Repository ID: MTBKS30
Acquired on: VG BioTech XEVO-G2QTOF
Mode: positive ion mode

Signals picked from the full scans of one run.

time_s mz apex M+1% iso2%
279 509.178 3.0e2 - -
279 649.226 4.8e2 - -
279 777.260 8.7e2 35 16
280 169.977 4.5e2 - -
280 450.117 3.7e2 - -
280 650.211 4.7e2 - -
280 449.120 4.9e2 - -
280 130.966 5.6e2 - -
280 649.199 4.6e2 - -
280 634.236 3.9e2 - -
280 169.981 3.3e2 - -
280 649.218 5.9e2 - -
280 186.951 3.3e2 - -
281 777.237 4.4e2 - -
281 171.995 3.0e2 - -
282 835.278 7.0e2 - -
283 836.296 3.5e2 - -
283 878.171 3.7e2 - -
283 643.168 3.5e2 - -
283 834.295 8.0e2 - -
283 112.017 4.5e2 - -
284 877.575 4.8e2 40 -
284 630.192 4.3e2 - -
284 877.797 3.5e2 - -
284 819.256 3.7e2 - -
284 731.811 4.7e2 - -
284 731.652 3.5e2 - -
284 186.955 4.3e2 - -
284 836.284 3.4e2 - -
284 878.371 3.3e2 - -
284 835.298 3.5e2 - -
284 877.971 5.2e2 - -
285 634.230 7.2e2 - -
285 692.249 5.0e2 - -
285 184.984 3.1e2 - -
285 111.018 6.3e2 - -
285 186.958 3.8e2 - -
285 878.170 3.2e2 - -
285 169.978 3.5e2 - -
286 509.179 3.3e2 - -
286 731.654 3.5e2 83 -
286 634.234 6.9e2 - -
286 877.772 5.0e2 - -
286 877.988 4.2e2 - -
286 821.281 4.1e2 - -
286 820.304 6.5e2 - -
286 128.951 3.8e2 - -
286 565.199 3.5e2 - -
286 211.126 3.2e2 - -
286 630.205 3.7e2 - -
286 169.979 3.6e2 - -
287 237.150 5.7e2 - -
287 877.587 4.6e2 - -
287 877.967 3.7e2 - -
287 632.222 4.6e2 - -
287 877.756 4.0e2 - -
287 112.020 3.0e2 - -
287 449.104 3.1e2 - -
288 777.238 3.8e2 - -
288 836.297 6.5e2 - -
288 763.264 5.7e2 - -
288 186.961 4.2e2 - -
288 379.116 3.1e2 - -
289 777.250 5.8e2 - -
289 690.227 3.7e2 - -
289 763.285 4.0e2 - -
289 128.947 3.9e2 - -
289 566.197 3.7e2 - -
290 763.267 4.8e2 - -
290 211.127 3.0e2 - -
290 820.307 4.2e2 - -
290 819.254 3.6e2 - -
290 245.114 3.1e2 - -
290 186.957 3.9e2 - -
290 690.221 6.8e2 33 -
290 519.203 4.2e2 - -
290 566.231 3.6e2 - -
291 467.240 3.4e2 - -
291 820.279 4.8e2 - -
291 467.232 3.4e2 - -
291 158.003 3.0e2 - -
291 449.232 3.5e2 - -
292 690.246 3.6e2 - -
292 207.159 6.5e2 - -
292 566.197 3.8e2 - -
292 820.309 3.1e2 - -
292 761.276 5.3e2 - -
292 818.309 7.9e2 - -
292 819.271 6.5e2 - -
292 650.211 7.7e2 - -
292 779.269 7.6e2 20 -
292 818.257 6.4e2 - -
292 779.229 3.5e2 - -
292 130.965 5.9e2 - -
293 650.198 3.9e2 - -
293 553.248 7.9e2 - -
293 650.228 6.1e2 - -
293 186.958 4.3e2 - -
293 566.212 4.0e2 - -
294 128.951 4.0e2 - -
294 779.251 7.7e2 - -
295 779.267 4.9e2 - -
295 169.977 4.3e2 - -
295 112.017 4.4e2 - -
295 394.124 3.4e2 - -
296 191.143 5.0e2 - -
296 527.195 3.5e2 - -
296 191.142 3.2e2 - -
296 169.973 3.2e2 - -
297 186.958 3.0e2 - -
297 163.039 4.0e2 - -
297 112.019 4.3e2 - -
297 394.122 3.6e2 34 -
298 835.260 6.0e2 - -
298 836.278 4.5e2 - -
298 169.982 3.2e2 - -
298 186.957 4.4e2 - -
298 620.259 4.0e2 - -
299 393.128 5.0e2 - -
299 834.244 5.4e2 - -
299 393.124 5.0e2 - -
299 112.017 4.9e2 - -
300 835.267 4.7e2 42 -
300 130.965 4.4e2 - -
300 835.284 4.4e2 - -
301 128.951 4.4e2 - -
301 777.262 4.3e2 - -
301 169.976 3.9e2 - -
301 186.954 3.6e2 - -
301 627.179 5.2e2 - -
301 130.967 3.7e2 - -
301 777.249 4.8e2 - -
301 171.149 3.1e2 - -
301 102.033 3.1e2 - -
302 169.977 5.9e2 - -
302 186.952 3.5e2 - -
302 186.957 3.1e2 - -
302 609.162 5.8e2 - -
302 834.283 4.8e2 - -
302 171.994 3.4e2 - -
302 171.147 3.4e2 - -
303 481.191 3.1e2 - -
303 609.140 7.7e2 - -
303 666.190 3.2e2 - -
303 627.168 8.6e2 - -
304 763.127 4.8e2 - -
304 511.187 4.0e2 - -
304 1249.308 7.4e2 - -
304 610.158 5.2e2 29 -
304 1169.350 5.2e2 - -
304 763.113 3.0e2 - -
305 1151.347 7.6e2 61 25
305 630.274 6.8e2 - -
305 1250.310 6.0e2 - -
305 1249.332 5.8e2 73 -
305 511.203 4.4e2 - -
305 547.208 3.6e2 - -
305 761.125 3.2e2 - -
305 1152.321 3.1e2 - -
305 191.143 3.9e2 - -
305 666.183 4.3e2 - -
306 1249.313 7.5e2 - -
306 1169.332 4.2e2 57 46
306 1170.357 3.4e2 - -
306 763.125 4.0e2 - -
306 1151.321 3.2e2 - -
306 630.277 4.6e2 - -
306 1249.328 4.1e2 - -
306 511.191 4.4e2 - -
306 510.195 6.8e2 - -
306 610.148 3.5e2 - -
306 1256.389 3.0e2 81 -
306 648.183 4.1e2 - -
306 648.287 3.1e2 - -
306 761.140 3.0e2 59 -
306 1256.367 5.0e2 48 -
307 195.137 3.2e2 - -
307 614.208 3.7e2 - -
307 511.181 3.1e2 - -
307 635.228 3.3e2 - -
307 614.201 4.9e2 - -
307 186.955 3.1e2 - -
307 529.194 3.1e2 - -
308 110.017 3.0e2 - -
308 128.950 3.0e2 - -
308 112.017 4.5e2 - -
308 589.127 5.2e2 - -
308 254.154 3.9e2 - -
308 169.977 3.2e2 - -
309 642.174 3.9e2 - -
309 110.019 3.6e2 - -
309 545.198 3.4e2 - -
309 590.138 4.5e2 - -
309 763.132 3.7e2 - -
309 633.240 4.3e2 - -
310 670.211 3.3e2 25 -
310 1116.340 3.2e2 - -
310 609.149 8.0e2 - -
310 613.199 6.1e2 - -
310 649.195 7.8e2 - -
